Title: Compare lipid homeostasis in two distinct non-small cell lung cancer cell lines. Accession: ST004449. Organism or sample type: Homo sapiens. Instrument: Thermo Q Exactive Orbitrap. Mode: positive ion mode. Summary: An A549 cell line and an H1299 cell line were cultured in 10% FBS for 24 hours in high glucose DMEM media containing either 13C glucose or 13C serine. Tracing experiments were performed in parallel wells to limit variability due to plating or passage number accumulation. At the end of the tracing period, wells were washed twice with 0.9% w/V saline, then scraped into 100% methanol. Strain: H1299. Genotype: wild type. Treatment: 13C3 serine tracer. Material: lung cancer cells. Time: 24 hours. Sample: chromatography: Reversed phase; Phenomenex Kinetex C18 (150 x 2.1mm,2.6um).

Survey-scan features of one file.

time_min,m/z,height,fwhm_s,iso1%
14.86,536.5120,3.1e5,7,-
14.86,843.6847,2.5e5,10,-
14.86,510.4966,2.1e5,6,-
14.86,846.6209,1.6e5,8,-
14.87,810.6311,2.1e5,6,-
14.88,796.5838,4.3e5,7,62
14.88,802.6591,3.8e5,15,25
14.88,836.6978,2.9e5,4,79
14.88,905.6837,1.6e5,10,-
14.89,888.6460,1.1e6,10,54
14.89,535.5086,9.3e5,6,-
14.89,898.7867,9.2e5,33,-
14.89,725.3971,7.3e5,5,33
14.89,744.5906,5.8e5,12,47
14.89,786.6825,2.5e5,4,-
14.89,788.6893,2.0e5,3,-
14.89,1503.4098,1.9e5,19,-
14.90,553.5192,6.9e5,7,52
14.90,796.6667,4.7e5,6,-
14.91,767.6010,2.0e5,5,-
14.91,836.6531,1.9e5,5,56
14.92,874.6696,3.2e5,6,65
14.92,1498.4116,2.8e5,17,133
14.92,900.7931,2.3e5,24,-
14.92,637.6240,1.8e5,4,-
14.93,632.6340,1.1e6,6,49
14.93,650.6446,6.7e5,6,-
14.93,830.7068,6.7e5,6,64
14.93,651.6482,4.6e5,6,-
14.93,797.6703,2.7e5,6,-
14.93,1054.6919,2.6e5,5,67
14.93,1012.7066,1.9e5,6,80
14.93,668.6550,1.7e5,4,-
14.93,844.6884,1.8e5,11,-
14.94,579.5819,1.1e6,6,38
14.94,548.5038,4.9e5,6,-
14.94,652.6510,4.4e5,6,30
14.94,1150.8193,2.3e5,6,51
14.95,822.6001,3.7e5,9,-
14.96,872.6535,3.2e5,12,61
14.97,642.5456,9.5e5,10,56
14.97,839.6334,9.4e5,12,23
14.97,914.6614,5.7e5,9,71
14.97,1024.7550,1.8e5,6,-
14.98,1000.7673,8.5e5,6,81
14.98,786.6372,4.8e5,7,-
14.98,678.6396,4.4e5,7,40
14.98,549.4878,4.0e5,20,37
14.98,1212.0350,3.4e5,5,84
14.98,699.5147,3.4e5,5,-
14.98,625.5189,3.0e5,10,47
14.98,943.6991,2.7e5,18,-
14.98,1022.7491,2.4e5,8,-
14.98,982.7559,1.9e5,5,-
14.98,684.4611,1.9e5,5,66
14.98,916.8831,1.6e5,44,-
14.98,659.5970,1.6e5,5,-
14.99,633.4854,1.1e6,7,41
14.99,780.6716,8.5e5,6,75
14.99,712.5877,2.6e5,6,62
14.99,762.6399,5.8e5,11,52
14.99,823.6030,1.9e5,12,-
14.99,656.5831,1.6e5,6,-
15.00,820.6642,6.9e5,6,67
15.00,669.5984,4.3e5,6,48
15.00,609.5246,3.8e5,5,49
15.00,675.4702,3.1e5,8,-
15.00,826.7671,2.8e5,14,-
15.00,852.7653,2.8e5,16,-
15.00,561.5244,2.5e5,14,43
15.00,787.6415,2.5e5,9,-
15.00,1023.7520,2.3e5,5,-
15.01,919.8926,2.7e5,47,-
15.01,833.6254,1.8e5,4,-
15.02,662.5720,1.3e6,13,44
15.02,839.7002,7.2e5,7,67
15.02,728.6404,2.4e5,8,62
15.02,803.8168,1.8e5,12,73
15.02,863.7818,1.7e5,24,-
15.02,793.7832,1.6e5,14,70
15.03,897.7741,7.3e5,17,-
15.03,668.5951,7.2e5,6,-
15.03,805.8232,2.2e5,9,-
15.03,645.5456,2.2e5,6,-
15.03,913.8725,1.9e5,61,-
15.03,596.5976,1.9e5,5,-
15.03,807.8303,1.6e5,9,-
15.04,794.6425,4.4e5,7,54
15.04,570.5459,2.8e5,7,-
15.04,807.6906,1.9e5,7,-
15.05,766.6924,3.4e5,15,-
15.05,648.6304,3.0e5,5,51
15.05,523.4722,2.5e5,19,-
15.05,808.6940,1.9e5,5,-
15.06,782.6065,1.5e6,15,47
15.06,825.7644,1.4e6,17,-
15.06,896.7706,1.1e6,15,-
15.06,824.6972,6.2e5,6,77
15.06,848.6850,2.5e5,6,-
15.06,841.7072,2.4e5,8,-
15.06,640.6238,1.8e5,6,-
15.06,602.5223,1.7e5,14,-
15.06,600.5564,6.5e5,7,-
15.06,806.6874,2.4e5,6,-
15.06,920.8962,2.4e5,43,-
15.07,788.6533,6.7e5,11,56
15.07,789.6852,6.0e5,6,59
15.07,1443.4040,3.2e5,5,92
15.07,670.6346,3.1e5,6,50
15.07,922.6048,2.4e5,7,56
15.07,1442.4033,2.0e5,6,-
15.08,686.5718,9.1e5,5,44
15.08,620.5974,7.3e5,5,47
15.08,618.5451,6.1e5,7,51
15.08,601.5190,3.9e5,13,-
15.08,846.5986,3.6e5,6,66
15.08,984.8906,2.7e5,35,-
15.08,767.6962,2.5e5,13,-
15.08,623.5010,1.6e5,10,-
15.09,601.5600,2.3e5,8,-
15.09,954.8317,1.8e5,12,-
15.10,565.5192,9.5e5,7,39
15.10,982.8808,6.9e5,35,-
15.10,649.5168,6.7e5,6,44
15.10,668.5609,3.1e5,6,37
15.10,880.6793,3.0e5,14,64
15.10,917.8865,2.3e5,44,-
15.10,1235.3632,1.9e5,5,86
15.11,654.5973,1.2e6,6,-
15.11,676.5326,5.2e5,6,41
15.11,942.6954,3.6e5,18,-
15.11,653.5510,3.5e5,14,51
15.11,923.9060,2.6e5,47,-
15.12,637.5713,2.6e5,5,-
15.12,659.5521,2.2e5,7,-
15.12,523.5086,2.1e5,7,-
15.12,922.9029,2.0e5,50,-
15.13,983.8841,4.6e5,39,-
15.13,650.5716,2.2e5,9,-
15.13,666.6390,1.9e5,5,68
15.13,614.5360,1.6e5,13,-
15.13,1112.9659,1.6e5,280,-
15.13,569.2999,5.1e5,358,-
15.13,608.5980,2.3e5,5,-
15.13,590.5872,2.2e5,5,-
15.13,985.8928,2.1e5,42,-
15.13,619.5600,1.8e5,4,-
15.13,924.9093,1.8e5,47,-
15.13,925.9129,1.8e5,65,70
15.13,552.5153,1.7e5,4,-
15.13,541.5193,1.5e5,4,-
15.14,817.7077,1.4e6,7,47
15.14,659.5012,5.0e5,8,48
15.14,872.6152,4.1e5,7,69
15.14,701.4860,1.8e5,8,-
15.15,921.8994,2.8e5,44,-
15.15,968.7113,2.4e5,8,-
15.16,732.5906,2.1e5,6,62
15.17,916.6801,1.1e6,8,64
15.17,823.6676,3.9e5,7,44
15.18,826.6690,1.1e6,18,58
15.18,912.8691,1.9e5,41,-
15.19,978.7734,2.5e5,6,46
15.20,645.5457,3.2e5,5,52
15.20,712.5878,2.0e5,6,-
15.20,830.6039,1.2e6,7,55
15.20,616.6029,9.9e5,6,49
15.20,634.6138,8.8e5,6,50
15.20,667.5273,4.6e5,6,51
15.20,829.7073,4.3e5,7,40
15.20,694.5467,3.2e5,8,28
15.20,672.5647,2.7e5,7,-
15.20,828.6389,2.4e5,12,-
15.20,772.6666,2.1e5,13,-
15.20,699.6505,2.1e5,53,-
15.20,671.5806,1.8e5,7,-
15.21,852.5861,3.1e5,6,51
15.23,918.6956,1.6e6,20,63
15.23,827.7078,9.3e5,4,44
15.23,873.7552,8.3e5,13,42
15.23,693.5431,6.6e5,7,-
15.23,651.5329,5.4e5,5,-
15.23,535.5451,2.8e5,13,-
15.24,670.5774,3.8e5,7,-
15.24,611.5400,3.0e5,5,40
15.25,671.5614,5.8e5,7,-
15.25,940.6777,2.0e5,9,-
15.26,798.6825,6.2e5,13,-
15.26,780.5887,4.9e5,8,55
15.26,914.6620,4.6e5,8,-
15.26,891.6647,3.0e5,12,-
15.26,605.5120,2.1e5,7,47
15.26,865.6937,1.6e5,7,-
15.27,948.8028,2.3e5,28,-
15.27,567.5354,1.9e5,6,-
15.28,810.6827,7.9e5,7,50
15.28,875.6945,3.8e5,10,64
15.28,864.6914,2.4e5,6,-
15.28,1010.7490,1.9e5,6,70
15.29,810.6388,6.0e5,5,52
15.29,988.7673,4.7e5,6,71
15.30,911.8658,3.1e5,42,-
15.30,834.6395,1.7e5,5,-
15.30,872.6532,1.6e5,8,-
15.31,870.6865,6.0e5,14,-
15.31,1165.8393,2.0e5,5,64
15.31,808.5855,1.6e5,31,-
15.34,830.6637,7.9e5,10,59
15.34,907.8528,1.4e6,38,40
15.34,652.6514,1.0e6,6,-
15.34,692.6551,6.5e5,7,50
15.34,760.6227,4.2e5,8,56
15.34,838.6689,2.4e5,7,63
15.34,1164.8356,2.3e5,7,-
15.34,927.8060,2.2e5,17,-
15.34,894.6460,1.7e5,6,-
15.34,838.7864,1.7e5,22,-
15.34,915.8790,1.6e5,39,-
15.35,634.6404,1.1e6,6,40
15.35,799.6859,3.5e5,13,-
15.35,910.8625,3.1e5,33,-
15.35,918.8894,2.0e5,61,-
15.35,979.9602,1.9e5,55,-
15.35,1647.3757,1.7e5,4,159
15.36,766.6562,2.4e5,20,-
15.37,650.6449,1.5e6,6,-
15.37,651.6484,1.1e6,5,-
15.37,620.5977,9.5e5,8,52
15.37,926.8027,3.8e5,17,-
15.37,653.6546,3.6e5,6,21
15.37,719.5586,2.8e5,10,45
15.37,820.6580,2.4e5,7,-
15.37,852.6601,2.1e5,4,-
15.37,969.7148,1.7e5,8,-
15.38,892.6394,2.6e5,7,72
15.38,969.9266,1.6e5,47,-
15.39,591.5351,1.4e6,7,43
15.39,630.5973,1.1e6,6,-
15.39,801.6570,8.3e5,9,-
15.39,601.4864,7.8e5,82,-
15.39,909.8591,4.6e5,38,-
15.40,784.6221,6.8e5,10,51
15.40,652.5330,5.0e5,7,41
15.40,754.6922,3.6e5,18,-
15.40,832.6222,2.5e5,7,58
15.40,635.5518,2.5e5,7,-
15.40,697.5763,2.1e5,8,58
15.40,595.5600,8.9e5,6,-
15.41,646.5793,1.6e6,8,43
15.42,680.6127,5.3e5,6,-
15.42,755.6957,1.8e5,15,-
15.42,694.5168,1.7e5,5,-
15.42,703.5530,1.7e5,10,-
15.43,944.7111,6.8e5,10,-
15.43,860.6951,6.5e5,5,71
15.43,820.7021,6.2e5,6,69
15.43,836.8072,5.8e5,44,-
15.43,662.6448,2.8e5,7,57
15.43,965.9127,2.0e5,40,-
15.43,702.5486,2.0e5,6,-
15.43,946.8805,1.9e5,54,76
15.43,946.7174,1.8e5,11,-
15.43,949.8062,1.7e5,25,-
15.44,798.6356,4.0e5,9,44
15.44,858.6381,2.9e5,6,46
15.44,716.6339,1.8e5,15,-
15.45,911.8059,1.8e5,33,-
15.45,640.6240,1.5e5,7,-
15.46,684.6502,4.9e5,7,44
15.46,945.7145,4.2e5,10,-
15.46,575.5016,3.1e5,7,39
15.46,646.6130,2.8e5,6,43
15.46,808.6579,1.7e5,8,66
15.47,837.8105,3.3e5,49,-
15.47,654.6400,2.5e5,7,53
15.47,977.9534,1.9e5,50,-
15.47,874.6685,1.7e5,8,-
15.47,856.6791,1.2e6,9,57
15.47,976.9495,1.9e5,33,-
15.47,825.7011,1.6e5,19,-
15.48,578.5872,2.8e5,12,-
15.48,561.5606,2.7e5,12,52
15.48,652.6240,1.6e5,7,55
15.50,824.6974,3.2e5,13,-
15.50,827.8254,2.2e5,15,-
15.50,858.6856,2.0e5,10,-
15.52,606.6094,8.8e5,6,35
15.52,824.6511,6.5e5,10,46
15.52,1517.4229,2.1e5,7,92
15.52,824.8148,1.6e5,9,-
15.52,826.8221,1.6e5,14,-
15.52,669.5428,1.6e5,17,60
15.53,835.8520,2.3e5,12,73
15.53,657.5421,2.2e5,6,57
15.53,973.9398,1.6e5,62,-
15.54,652.5876,9.1e5,7,51
15.54,624.6200,8.3e5,6,31
15.54,804.6757,8.0e5,9,21
15.54,617.5504,4.3e5,7,46
15.54,644.5953,3.8e5,6,57
15.54,831.8387,3.1e5,13,-
15.54,817.7909,2.9e5,14,83
15.54,832.8421,2.9e5,10,-
15.54,830.8352,2.9e5,13,-
15.54,829.8319,2.7e5,12,-
15.54,751.5636,2.6e5,5,63
15.54,828.8287,2.0e5,13,-
15.54,820.8016,2.6e5,12,-
15.54,807.7588,1.8e5,8,50
15.56,834.6375,9.3e5,8,55
15.56,821.8048,2.8e5,12,75
15.56,971.9332,2.0e5,27,-
15.56,856.6195,1.8e5,7,66
15.56,639.5919,1.7e5,19,-
15.56,593.4909,1.7e5,5,-
15.57,810.7549,6.4e5,34,-
15.57,693.6282,3.5e5,6,68
15.57,895.6412,3.3e5,9,67
15.57,833.8455,3.2e5,13,64
15.57,619.6514,3.0e5,6,54
15.57,916.6776,2.7e5,15,-
15.57,713.7253,2.5e5,5,40
15.57,816.7879,2.2e5,14,-
15.58,825.8186,2.2e5,11,-
15.58,1332.3212,2.1e5,4,87
15.58,793.7119,2.1e5,19,-
15.58,813.7792,1.6e5,14,-
15.59,676.6479,5.2e5,6,-
15.59,995.7300,1.9e5,7,48
15.61,628.5513,1.1e6,16,-
15.61,841.7161,1.5e6,8,65
15.61,994.7264,2.7e5,9,-
15.61,882.6949,2.4e5,17,60
15.61,863.6978,2.0e5,8,-
15.61,968.9230,1.6e5,55,-
15.62,686.5858,1.7e5,5,-
15.63,534.3258,2.1e5,8,67
15.63,679.4307,1.8e5,6,-
15.65,828.6845,1.5e6,12,-
15.65,876.6838,6.5e5,9,59
15.65,961.8996,3.9e5,59,-
15.65,902.8176,1.7e5,26,-
15.66,802.6329,1.5e6,8,66
15.66,1003.7859,4.1e5,6,-
15.66,811.7578,3.9e5,35,26
15.66,975.9464,1.9e5,55,-
15.66,772.6219,1.6e5,19,-
15.67,1024.7641,2.1e5,8,-
15.68,597.5453,5.2e5,6,34
15.68,824.6149,3.0e5,7,60
15.68,935.8047,2.9e5,48,-
15.68,635.5011,2.3e5,5,42
15.68,804.6394,1.1e6,8,37
15.68,818.6642,9.1e5,9,47
15.68,829.6878,8.2e5,12,30
15.68,1002.7821,6.4e5,6,-
15.68,960.8962,6.3e5,58,-
15.68,1004.7890,3.6e5,6,40
15.68,906.6956,2.8e5,8,61
15.68,970.7270,2.0e5,10,62
15.69,1025.7677,2.1e5,6,61
15.70,1061.8093,1.8e5,9,-
15.72,902.7006,5.0e5,8,74
15.72,974.9435,1.7e5,42,-
15.73,850.6297,3.4e5,7,66
15.73,753.4282,3.3e5,7,39
15.73,963.9061,2.1e5,41,-
15.73,780.6264,2.0e5,6,52
15.73,936.8070,1.9e5,48,-
15.74,690.6033,1.2e6,8,49
15.74,578.5207,6.4e5,6,-
15.74,852.7827,3.8e5,25,-
15.74,557.5414,2.7e5,6,-
15.74,695.5587,2.7e5,7,50
15.74,846.6726,2.7e5,4,-
15.74,810.6379,2.3e5,12,-
15.74,706.6700,1.9e5,7,62
15.75,704.6334,8.1e5,17,49
15.75,898.7642,1.7e5,9,-
15.75,847.6759,2.8e5,8,-
15.75,653.5488,2.6e5,9,39
15.75,673.5767,2.0e5,9,49
15.76,631.5663,9.8e5,6,48
15.76,866.6611,8.3e5,11,-
15.76,889.7971,2.4e5,23,-
15.76,810.7099,2.1e5,7,50
15.76,967.9196,1.8e5,49,-
15.76,613.5554,1.6e5,7,-
15.77,549.4879,3.6e5,25,-
15.77,886.7858,2.1e5,66,76
15.78,852.6837,1.5e6,9,54
15.79,826.7139,9.1e5,7,66
15.79,867.6646,4.2e5,13,-
15.79,808.7031,3.0e5,7,82
15.79,657.6032,2.7e5,244,-
15.79,850.7016,2.6e5,5,36
15.79,876.6491,1.9e5,7,-
15.80,896.7553,4.0e5,13,91
15.80,670.5772,3.5e5,12,39
15.81,634.6135,4.8e5,7,47
